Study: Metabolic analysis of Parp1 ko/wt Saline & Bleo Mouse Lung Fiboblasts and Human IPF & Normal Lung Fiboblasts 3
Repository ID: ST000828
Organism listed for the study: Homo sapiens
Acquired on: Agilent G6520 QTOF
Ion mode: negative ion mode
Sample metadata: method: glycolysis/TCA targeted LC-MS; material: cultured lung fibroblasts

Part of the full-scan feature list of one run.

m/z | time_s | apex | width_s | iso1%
619.755 | 652 | 1.1e3 | 32 | -
1031.456 | 652 | 1.0e3 | 35 | -
732.469 | 652 | 8.4e2 | 19 | -
192.958 | 652 | 8.4e2 | 55 | -
281.245 | 652 | 8.2e2 | 7 | -
859.571 | 652 | 7.6e2 | 19 | -
789.522 | 652 | 7.6e2 | 7 | -
679.711 | 653 | 2.6e3 | 31 | -
681.709 | 653 | 2.5e3 | 31 | -
563.794 | 653 | 2.3e3 | 32 | -
621.753 | 653 | 2.2e3 | 33 | -
795.626 | 653 | 1.1e3 | 32 | -
743.661 | 653 | 1.0e3 | 30 | -
677.714 | 653 | 9.8e2 | 31 | -
1149.370 | 653 | 8.9e2 | 29 | -
949.521 | 653 | 8.0e2 | 34 | -
445.880 | 654 | 3.3e3 | 35 | -
604.237 | 654 | 2.3e3 | 16 | 26
140.011 | 654 | 2.2e3 | 41 | -
623.751 | 654 | 2.2e3 | 36 | -
267.075 | 654 | 2.1e3 | 6 | -
582.255 | 654 | 2.1e3 | 13 | 37
662.193 | 654 | 1.4e3 | 16 | -
280.975 | 654 | 1.1e3 | 13 | -
664.194 | 654 | 9.9e2 | 15 | -
737.066 | 654 | 9.2e2 | 22 | -
767.040 | 654 | 8.7e2 | 18 | 69
292.848 | 654 | 8.0e2 | 10 | -
509.829 | 654 | 8.0e2 | 21 | -
391.921 | 655 | 1.4e3 | 9 | -
191.004 | 655 | 8.4e2 | 17 | -
951.517 | 655 | 8.2e2 | 31 | -
882.973 | 655 | 8.2e2 | 20 | -
1029.459 | 655 | 7.8e2 | 24 | -
316.887 | 655 | 7.6e2 | 26 | -
570.281 | 656 | 2.3e3 | 12 | 30
885.447 | 656 | 1.0e3 | 15 | -
722.150 | 656 | 8.6e2 | 17 | -
739.061 | 656 | 8.2e2 | 23 | -
214.835 | 656 | 8.1e2 | 19 | -
